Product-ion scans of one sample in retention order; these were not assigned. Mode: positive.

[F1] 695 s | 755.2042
#ProductMz, rel_int
117.0940, 20
380.2461, 23
395.2530, 18
409.2693, 29
424.2737, 31
438.2865, 20
467.3068, 22
505.3357, 19
511.3347, 25
525.3482, 17
569.3776, 16
598.3955, 17
679.4644, 16
706.1494, 67
706.4875, 100
706.8199, 70
707.1527, 31
707.4924, 19
737.5012, 19

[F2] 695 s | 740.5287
#ProductMz, rel_int
99.0858, 20
117.0934, 17
132.1043, 40
380.2504, 19
389.2545, 18
409.2675, 34
431.2805, 20
447.2951, 17
576.3829, 15
699.9741, 17
706.4802, 17
720.8293, 86
721.1643, 100
721.4955, 67
721.8262, 23
721.9865, 28
722.1655, 17
722.4798, 17
723.4852, 19
736.9995, 26
737.4971, 28
739.0216, 17

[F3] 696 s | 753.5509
#ProductMz, rel_int
351.2272, 15
380.2474, 17
424.2774, 23
438.2886, 23
447.2955, 25
453.2957, 30
467.3096, 30
482.3198, 21
482.8169, 14
511.3383, 24
540.3671, 21
651.4271, 16
679.4664, 14
706.1508, 84
706.4874, 100
706.8228, 74
707.1544, 38
750.5031, 28
750.7681, 20
751.0090, 20
751.5389, 15
751.7634, 17

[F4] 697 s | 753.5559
#ProductMz, rel_int
117.0961, 17
233.1752, 15
366.2345, 17
395.2534, 19
424.2766, 21
438.2865, 29
447.2946, 14
453.2953, 32
467.3105, 15
482.3181, 27
482.8163, 17
489.3200, 18
496.3321, 18
511.3361, 19
525.3589, 19
706.1521, 59
706.4856, 100
706.8251, 66
707.1626, 32
737.4977, 18
750.2839, 15
750.5084, 29

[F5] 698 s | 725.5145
#ProductMz, rel_int
380.2495, 3
389.2526, 2
438.2947, 3
447.2994, 2
467.3107, 2
496.3362, 2
689.2095, 3
706.1526, 92
706.4889, 100
706.8207, 64
707.1566, 25
707.4904, 10
707.8276, 3
721.1636, 2
721.4941, 6
721.8322, 23
721.9798, 3
722.1664, 15
722.2300, 8
722.4881, 12
722.7344, 6
722.9932, 3

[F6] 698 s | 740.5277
#ProductMz, rel_int
117.0947, 49
132.1067, 35
389.2547, 56
402.2607, 55
409.2692, 46
431.2814, 62
433.2826, 42
438.2850, 67
438.7903, 43
447.2977, 44
460.3030, 48
467.3140, 41
489.3260, 40
549.3605, 36
554.3782, 39
720.8351, 64
721.1611, 53
721.5023, 53
736.9969, 56
737.2509, 60
737.5031, 100
738.5065, 34

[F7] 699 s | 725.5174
#ProductMz, rel_int
117.0936, 3
380.2493, 3
409.2724, 3
438.2871, 3
467.3092, 5
496.3335, 3
505.3383, 3
525.8469, 2
679.4610, 3
706.1526, 91
706.4888, 100
706.8205, 52
707.1561, 28
707.4920, 11
711.7180, 2
721.4990, 3
721.8287, 22
721.9807, 6
722.1696, 9
722.2305, 9
722.4827, 11
722.7308, 7

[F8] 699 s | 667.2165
#ProductMz, rel_int
226.9537, 74
419.2675, 34
606.4020, 38
663.6864, 100
663.9399, 92
664.1982, 75
664.4395, 53
664.7248, 36

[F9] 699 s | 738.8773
#ProductMz, rel_int
117.0933, 19
380.2539, 25
402.2627, 22
409.2708, 26
431.2793, 22
438.2927, 26
447.2967, 21
460.2986, 38
467.3081, 35
489.8212, 22
496.3316, 19
518.3394, 20
547.3685, 29
563.3773, 25
679.4661, 27
735.5012, 31
735.8379, 73
736.1761, 48
736.4903, 100
736.7435, 99
736.9910, 78
737.2356, 37

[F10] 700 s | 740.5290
#ProductMz, rel_int
373.2376, 54
380.2433, 60
389.2525, 59
402.2629, 73
409.2659, 59
431.2837, 72
433.2783, 44
438.2907, 44
447.2950, 59
460.3085, 76
460.8087, 53
467.3106, 67
489.3229, 61
496.3304, 60
518.3450, 60
563.3792, 48
621.4201, 51
679.4637, 68
736.7490, 81
736.9889, 74
737.2451, 51
737.5028, 100

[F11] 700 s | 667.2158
#ProductMz, rel_int
158.9695, 38
162.9984, 34
226.9565, 63
403.2585, 44
411.2675, 39
432.2802, 34
468.8004, 38
519.3376, 39
540.3591, 37
562.3729, 41
656.4318, 34
663.4432, 35
663.7003, 53
663.9380, 100
664.1951, 100
664.4490, 51
665.4358, 44

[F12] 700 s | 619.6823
#ProductMz, rel_int
117.0948, 50
158.9689, 55
447.3023, 71
617.4308, 100

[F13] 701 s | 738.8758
#ProductMz, rel_int
117.0956, 31
175.1355, 24
179.1200, 19
402.2622, 29
409.2709, 25
431.2870, 38
447.2961, 22
460.3059, 27
467.8144, 26
489.3261, 30
525.3514, 22
547.3658, 21
554.3751, 19
621.4166, 23
679.4581, 24
735.5023, 30
735.8427, 30
736.1706, 24
736.4972, 64
736.7427, 100
736.9958, 72
737.2432, 44

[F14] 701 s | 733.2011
#ProductMz, rel_int
373.2429, 22
380.2482, 32
389.2542, 20
431.2834, 41
433.2776, 17
438.2894, 20
438.7912, 16
447.2946, 26
460.3078, 28
467.3075, 32
467.8131, 18
489.3241, 32
496.3285, 30
518.3433, 23
547.3645, 21
554.3751, 18
706.1521, 25
706.4954, 29
706.8195, 100
707.1547, 62
707.4872, 46
707.8160, 17

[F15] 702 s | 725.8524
#ProductMz, rel_int
351.2292, 12
380.2483, 19
389.2567, 11
409.2715, 24
438.2902, 29
447.2926, 27
467.3145, 23
467.8121, 12
496.3330, 17
496.8347, 13
505.3367, 19
525.3511, 14
525.8564, 16
554.3727, 12
563.3757, 16
621.4158, 16
679.4637, 12
706.1516, 94
706.4872, 100
706.8229, 63
707.1564, 31
722.4806, 20

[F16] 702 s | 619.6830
#ProductMz, rel_int
176.0693, 51
468.3097, 51
617.4249, 100

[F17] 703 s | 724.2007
#ProductMz, rel_int
380.2485, 32
409.2678, 25
438.2879, 38
447.2973, 27
467.3106, 34
496.3333, 24
496.8351, 26
505.3307, 19
525.3474, 24
554.3785, 22
563.3776, 26
621.4204, 20
679.4607, 26
706.1518, 60
706.4872, 61
706.8249, 21
720.8278, 64
721.1603, 100
721.4955, 65
721.8329, 31
722.2225, 19
722.4845, 25

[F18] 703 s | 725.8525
#ProductMz, rel_int
117.0947, 26
175.1360, 26
380.2460, 33
389.2537, 27
409.2684, 44
438.2896, 68
438.7907, 37
447.2966, 43
467.3111, 50
496.3317, 39
496.8328, 26
505.3360, 37
525.3551, 32
525.8544, 41
563.3762, 25
583.3963, 28
621.4190, 34
679.4622, 38
706.1557, 80
706.4849, 100
706.8236, 60
707.1613, 36

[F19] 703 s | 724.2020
#ProductMz, rel_int
117.0946, 28
380.2494, 40
389.2502, 23
409.2683, 52
438.2903, 49
438.7942, 27
447.2948, 47
467.3124, 73
496.3335, 55
496.8381, 31
505.3366, 24
525.3540, 41
583.9023, 22
679.4690, 35
706.1555, 75
706.4911, 54
706.8227, 26
720.8242, 73
721.1627, 100
721.4969, 62
721.8322, 44
722.4755, 23

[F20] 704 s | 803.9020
#ProductMz, rel_int
352.2220, 30
438.2906, 51
446.2900, 32
467.8057, 28
497.3247, 36
554.3781, 28
554.8688, 40
563.3740, 28
584.3851, 29
725.5134, 58
725.8359, 100
726.1685, 82
726.5033, 35
740.1838, 75
740.5119, 98
740.8487, 81
741.1714, 38
754.8498, 39
755.1831, 34
755.5139, 40
774.5307, 29
789.2079, 33

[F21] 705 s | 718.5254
#ProductMz, rel_int
175.1359, 24
351.2316, 30
380.2475, 66
389.2534, 50
409.2682, 100
409.7723, 36
438.2903, 93
438.7936, 46
447.2914, 51
467.3117, 65
467.8105, 37
496.3328, 77
496.8341, 31
505.3344, 32
525.3548, 53
525.8547, 43
554.3719, 38
563.3753, 24
583.4019, 37
679.4639, 23
714.9757, 44
715.2330, 33

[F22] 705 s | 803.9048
#ProductMz, rel_int
175.1378, 23
389.2483, 26
429.2809, 24
438.2946, 30
497.3248, 23
497.8239, 32
505.3327, 25
725.4937, 94
725.8381, 100
726.1724, 64
726.8355, 29
740.1757, 81
740.5149, 78
740.8440, 48
754.8471, 29
755.1888, 34

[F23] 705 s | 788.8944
#ProductMz, rel_int
226.9576, 19
233.1723, 19
424.2706, 16
465.3006, 15
489.3254, 17
496.3344, 18
504.3292, 22
533.3517, 16
533.8550, 14
540.3581, 17
621.4360, 14
679.4601, 21
725.4995, 76
725.8394, 49
726.1710, 40
726.5001, 23
737.5021, 15
740.1747, 60
740.5109, 100
740.8494, 58
741.1791, 62
774.5322, 15

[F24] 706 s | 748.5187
#ProductMz, rel_int
725.4152, 3
725.5016, 82
725.8375, 100
726.1691, 73
726.5029, 36
726.8397, 15
727.1738, 4
744.8400, 2
745.5029, 3
745.8367, 5
746.1744, 3
746.5048, 4

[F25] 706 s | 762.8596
#ProductMz, rel_int
86.0997, 2
409.2702, 3
706.1487, 3
706.4869, 4
725.5053, 5
725.8303, 4
726.1720, 2
740.0998, 4
740.1769, 86
740.3173, 3
740.4153, 5
740.5109, 100
740.6595, 3
740.8438, 78
741.1801, 37
741.5110, 12
741.8492, 8
759.1941, 3
759.5141, 7
759.8592, 7
760.2093, 6
760.5266, 3

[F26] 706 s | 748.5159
#ProductMz, rel_int
725.5021, 89
725.8349, 100
726.0468, 3
726.1713, 69
726.5059, 32
726.8361, 13
727.1730, 5
744.8437, 2
745.5038, 4
745.8395, 3
746.1715, 3

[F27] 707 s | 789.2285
#ProductMz, rel_int
99.0851, 16
424.2775, 14
438.2889, 16
475.3112, 28
475.8067, 17
482.8167, 17
533.3483, 18
547.8756, 18
562.3763, 18
621.4186, 19
649.4442, 18
725.5040, 90
725.8300, 94
726.1718, 57
726.5157, 45
737.5160, 17
740.1829, 75
740.5065, 100
740.8477, 79
741.1805, 37
741.5197, 20
787.2894, 16

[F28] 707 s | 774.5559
#ProductMz, rel_int
117.0941, 7
380.2429, 6
395.2475, 7
706.1537, 5
709.4688, 6
725.5004, 53
725.8361, 100
726.1736, 32
726.4991, 25
726.8438, 14
754.8435, 18
755.1808, 27
755.5190, 12
755.8617, 8
771.7902, 6
771.8644, 7
772.5222, 6

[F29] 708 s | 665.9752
#ProductMz, rel_int
226.9538, 64
504.3251, 29
525.3489, 29
645.4405, 29
645.6832, 27
662.4573, 74
663.4478, 100
663.7019, 29
663.9470, 46
664.4412, 56

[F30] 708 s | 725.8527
#ProductMz, rel_int
117.0956, 44
380.2479, 50
389.2535, 53
409.2687, 59
438.2904, 90
438.7947, 38
447.2948, 66
467.3101, 100
467.8134, 37
496.3309, 64
496.8325, 37
505.3359, 44
525.3493, 50
554.3763, 47
621.4201, 54
679.4613, 58

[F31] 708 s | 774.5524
#ProductMz, rel_int
366.2337, 7
380.2457, 7
419.2619, 8
447.2966, 8
453.2977, 8
460.2997, 7
477.3004, 7
482.3255, 8
547.3672, 8
725.4048, 7
725.5016, 75
725.8351, 100
726.1714, 75
726.5021, 37
726.8386, 12
727.1642, 8
727.4857, 7
754.8536, 12
755.1872, 18
755.5230, 14
764.8600, 7
767.5110, 6

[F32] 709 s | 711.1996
#ProductMz, rel_int
99.0821, 38
108.0893, 59
115.0801, 47
117.0924, 37
137.1097, 60
157.1259, 93
166.1339, 61
175.1379, 47
233.1774, 69
447.2906, 39
505.3353, 83
563.3748, 37
621.4044, 37
667.4445, 36
679.4555, 59
692.9806, 59
693.2317, 41
707.4857, 54
707.8205, 100
707.9785, 39
708.1661, 56
708.4428, 46

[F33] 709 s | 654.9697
#ProductMz, rel_int
158.9738, 73
216.9256, 72
431.2845, 100
489.3254, 84
555.3829, 70
652.6903, 83
653.1943, 81

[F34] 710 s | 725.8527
#ProductMz, rel_int
380.2475, 64
389.2528, 47
409.2685, 86
409.7717, 45
438.2902, 94
438.7914, 45
447.2936, 64
467.3106, 100
467.8100, 55
496.3328, 80
505.3367, 47
525.3537, 65
554.3713, 49
563.3798, 51
621.4166, 68
679.4625, 80

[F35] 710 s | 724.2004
#ProductMz, rel_int
117.0941, 45
313.2014, 44
380.2477, 58
389.2533, 56
409.2690, 76
409.7687, 46
438.2893, 89
438.7963, 49
447.2932, 61
467.3135, 92
467.8142, 37
496.3326, 100
496.8333, 56
505.3348, 61
525.3566, 74
525.8521, 37
554.3777, 43
554.8772, 32
563.3781, 55
583.3970, 43
621.4138, 38
679.4633, 74

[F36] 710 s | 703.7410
#ProductMz, rel_int
409.2725, 24
621.4131, 24
667.4479, 27
689.7259, 30
700.2116, 64
700.4680, 100
700.7162, 45
700.9722, 43
701.4788, 42

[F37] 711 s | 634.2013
#ProductMz, rel_int
158.9631, 56
226.9552, 100
630.9324, 59
631.4286, 73

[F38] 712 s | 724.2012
#ProductMz, rel_int
117.0949, 31
380.2488, 59
389.2545, 52
409.2671, 72
409.7701, 45
438.2899, 79
438.7963, 28
447.2943, 55
467.3101, 100
467.8133, 47
496.3324, 93
496.8362, 44
505.3372, 46
525.3519, 56
525.8568, 43
554.3769, 51
554.8741, 27
563.3765, 37
621.4205, 60
679.4641, 57
703.9744, 27
721.1636, 29

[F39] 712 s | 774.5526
#ProductMz, rel_int
395.2608, 8
409.2719, 13
424.2749, 14
438.2913, 14
447.2949, 9
453.2902, 10
467.3109, 9
482.3182, 8
496.3336, 8
496.8356, 8
525.8470, 8
569.3686, 10
725.4995, 56
725.8381, 100
726.1689, 81
726.5046, 22
726.8338, 9
737.5018, 9
755.1935, 10
767.5162, 8
772.7258, 8
773.0243, 9

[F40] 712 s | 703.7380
#ProductMz, rel_int
689.2170, 58
700.2196, 100
700.4736, 73
700.7225, 57
701.4927, 53
701.8170, 85

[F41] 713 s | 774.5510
#ProductMz, rel_int
99.0832, 9
117.0950, 10
172.1101, 10
366.2365, 12
409.2708, 13
424.2721, 10
438.2932, 11
447.2939, 10
467.3068, 9
496.8378, 10
511.8445, 11
598.3973, 9
679.4706, 10
725.5004, 80
725.8381, 100
726.1697, 68
726.5024, 31
726.8431, 13
737.4974, 11
759.5289, 9
767.5193, 9
773.0175, 10

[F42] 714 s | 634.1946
#ProductMz, rel_int
226.9531, 100
630.6846, 84
631.4440, 84

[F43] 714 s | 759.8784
#ProductMz, rel_int
99.0850, 12
117.0955, 10
132.1065, 29
186.1278, 14
216.9252, 10
313.2036, 12
389.2512, 10
402.2601, 15
466.3022, 9
467.3130, 10
505.3394, 12
525.3585, 22
621.4254, 11
679.4550, 15
714.7206, 14
737.4901, 11
738.5057, 13
740.1808, 76
740.5089, 100
740.8462, 53
741.1816, 26
741.5280, 11

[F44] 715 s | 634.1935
#ProductMz, rel_int
90.9816, 54
226.9512, 100
554.3716, 63
630.9327, 52
632.4474, 57

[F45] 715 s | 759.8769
#ProductMz, rel_int
86.1021, 25
87.0512, 15
117.0982, 16
132.1050, 56
175.1344, 32
389.2497, 15
438.2885, 19
460.3019, 15
467.3069, 16
467.8033, 16
489.3216, 17
505.3361, 24
518.3501, 19
525.3532, 16
554.3742, 24
563.3858, 16
725.5004, 20
740.1722, 88
740.5108, 100
740.8490, 63
741.1869, 30
741.5119, 24

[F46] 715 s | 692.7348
#ProductMz, rel_int
526.8586, 22
599.3954, 27
678.4741, 25
688.9571, 26
689.2126, 100
689.4688, 50
689.7197, 50
689.9503, 23

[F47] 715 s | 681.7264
#ProductMz, rel_int
409.2658, 13
666.9611, 26
667.2001, 24
667.4469, 27
677.9549, 21
678.2094, 80
678.4601, 100
678.7082, 59
678.9555, 26
679.2131, 25
679.4153, 10
679.4752, 20

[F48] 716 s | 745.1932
#ProductMz, rel_int
447.2953, 3
725.4995, 94
725.7334, 3
725.8361, 100
725.9940, 2
726.1711, 64
726.5054, 32
726.8364, 12
727.1874, 3
741.1815, 5
741.5201, 7
741.8549, 5
742.1821, 2
745.1836, 64

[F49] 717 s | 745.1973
#ProductMz, rel_int
409.2705, 2
438.2932, 2
525.3528, 2
725.4042, 3
725.4996, 92
725.8355, 100
725.9809, 2
726.1708, 57
726.5031, 22
726.8358, 11
727.1679, 3
741.1801, 4
741.5192, 7
741.8469, 6
743.0022, 2

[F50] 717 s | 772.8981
#ProductMz, rel_int
87.0497, 9
175.1348, 19
366.2325, 10
395.2517, 13
409.2666, 20
424.2732, 13
453.2953, 12
460.3041, 14
477.2991, 11
482.3153, 13
496.3357, 11
525.3544, 14
540.3472, 11
569.3789, 16
725.5000, 61
725.8367, 100
726.1668, 65
726.5021, 27
726.8274, 9
768.5096, 10
769.5331, 14
770.1903, 10

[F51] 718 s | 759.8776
#ProductMz, rel_int
117.0951, 76
157.1258, 47
233.1750, 41
380.2466, 41
409.2700, 80
431.2831, 54
433.2760, 38
438.2928, 65
447.2949, 48
460.3068, 71
467.3084, 71
489.3206, 49
496.3351, 71
496.8418, 75
518.3470, 72
612.4233, 44
723.4890, 52
737.5067, 55
740.1724, 76
740.5057, 100
740.8414, 52
758.2266, 39

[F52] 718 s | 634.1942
#ProductMz, rel_int
158.9685, 100
226.9529, 80
447.3007, 43
525.3606, 67

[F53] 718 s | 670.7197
#ProductMz, rel_int
133.0908, 8
162.0551, 6
634.6819, 7
655.9365, 27
656.1954, 26
656.4489, 13
656.7076, 7
666.9577, 14
667.2008, 100
667.4482, 83
667.6284, 9
667.6965, 77
667.7902, 24
667.9561, 44
668.1152, 13
668.2053, 10

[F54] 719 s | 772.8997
#ProductMz, rel_int
380.7521, 21
389.2529, 21
409.2609, 23
431.2832, 21
438.2917, 27
447.2976, 29
453.2934, 20
467.3199, 23
467.8078, 36
482.3214, 32
482.8146, 20
496.3286, 22
511.3431, 20
569.8826, 21
612.4116, 20
725.4999, 88
725.8371, 82
726.1747, 100
726.5117, 64
737.5004, 22
745.1835, 22
769.8585, 23

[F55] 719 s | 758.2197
#ProductMz, rel_int
186.1324, 52
389.2528, 75
402.2592, 58
409.2690, 71
431.2858, 47
438.2911, 98
467.3097, 68
496.3331, 59
518.3399, 52
518.8544, 51
547.3665, 60
576.3856, 67
679.4720, 50
714.9850, 56
726.1763, 61
726.5018, 62
737.5010, 72
740.1775, 70
740.5073, 100
754.8394, 76
755.1862, 76
755.5197, 84

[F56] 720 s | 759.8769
#ProductMz, rel_int
117.0954, 88
175.1338, 64
351.2301, 82
371.2468, 64
380.2490, 64
409.2712, 68
431.2805, 76
431.7881, 66
438.2858, 70
438.7915, 72
447.2883, 68
460.3003, 74
467.3136, 91
489.3283, 71
496.3297, 81
505.3405, 68
518.3376, 69
525.3635, 92
737.5002, 71
740.4977, 100

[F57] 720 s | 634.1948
#ProductMz, rel_int
158.9650, 68
226.9539, 91
347.1995, 44
374.2089, 47
432.2787, 51
438.2951, 100
468.3092, 51
525.3594, 56
548.3586, 58
631.4213, 52

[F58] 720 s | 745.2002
#ProductMz, rel_int
157.1080, 6
389.2560, 7
409.2693, 11
438.2922, 7
447.3005, 7
467.3111, 10
467.8100, 7
496.3358, 9
496.8392, 6
505.3340, 6
525.3567, 7
525.8611, 6
554.3746, 7
583.3972, 6
725.4995, 95
725.7295, 7
725.8357, 100
726.1695, 56
726.5035, 29
726.8360, 12
738.5073, 6
741.5132, 8

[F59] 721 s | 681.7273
#ProductMz, rel_int
117.0956, 18
216.9271, 21
226.9566, 29
403.2493, 18
432.2740, 19
475.3080, 20
497.3242, 23
504.3300, 22
511.8500, 22
512.3177, 26
518.8754, 23
548.3591, 20
607.4191, 22
642.4176, 20
666.2119, 22
666.9491, 26
670.4426, 19
671.2113, 19
678.2098, 63
678.4520, 100
678.7099, 47
679.4519, 70

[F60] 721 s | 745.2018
#ProductMz, rel_int
117.0952, 10
380.2521, 12
389.2511, 9
409.2707, 16
438.2914, 19
438.7851, 10
447.2992, 10
467.3110, 18
467.8119, 13
496.3308, 19
525.3542, 12
525.8556, 9
554.3788, 10
679.4612, 9
725.5007, 97
725.7403, 9
725.8362, 100
726.1733, 58
726.4999, 34
726.8340, 11
737.5106, 13
743.5120, 11

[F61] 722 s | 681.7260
#ProductMz, rel_int
144.0808, 23
338.2049, 22
366.2380, 28
395.2489, 19
424.2799, 24
439.2792, 29
475.3003, 21
477.3087, 20
505.3233, 19
511.3318, 21
555.3558, 21
584.3924, 21
627.9347, 21
645.1940, 24
667.4453, 28
670.6901, 23
677.9649, 26
678.2097, 100
678.4581, 42
678.7165, 28
678.9675, 23
679.4511, 57

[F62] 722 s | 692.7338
#ProductMz, rel_int
117.0945, 44
158.9676, 73
226.9588, 85
402.2653, 49
417.2622, 53
511.3364, 49
519.3348, 45
525.3493, 76
547.3741, 44
583.3895, 56
591.8865, 47
612.4128, 51
634.4246, 46
659.7096, 45
670.4664, 48
681.4695, 71
681.7068, 100
688.9844, 46
689.4525, 61
690.4387, 47
690.8051, 88
691.1388, 68

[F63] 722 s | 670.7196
#ProductMz, rel_int
230.9869, 12
366.2284, 11
424.2776, 11
439.7772, 13
453.2923, 16
468.3052, 12
511.3402, 13
519.3376, 11
533.3516, 16
583.4014, 12
655.9366, 13
656.1924, 43
656.4492, 16
656.7039, 11
656.9460, 16
667.1998, 100
667.4479, 90
667.7048, 52
667.7904, 17
667.9526, 25
668.1304, 17
668.2029, 12

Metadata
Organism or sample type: Mus musculus
MS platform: impact
Study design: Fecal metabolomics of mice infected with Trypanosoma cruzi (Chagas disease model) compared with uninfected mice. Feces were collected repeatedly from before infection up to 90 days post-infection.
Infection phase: post
Time: day 35 post-infection
Health: healthy
Latitude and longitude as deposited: 32.84 N, 117.26 W
Treatment: uninfected control
Material: feces
Extract: 50% methanol
Method: LC-MS C18 positive ESI, maXis Impact
MassIVE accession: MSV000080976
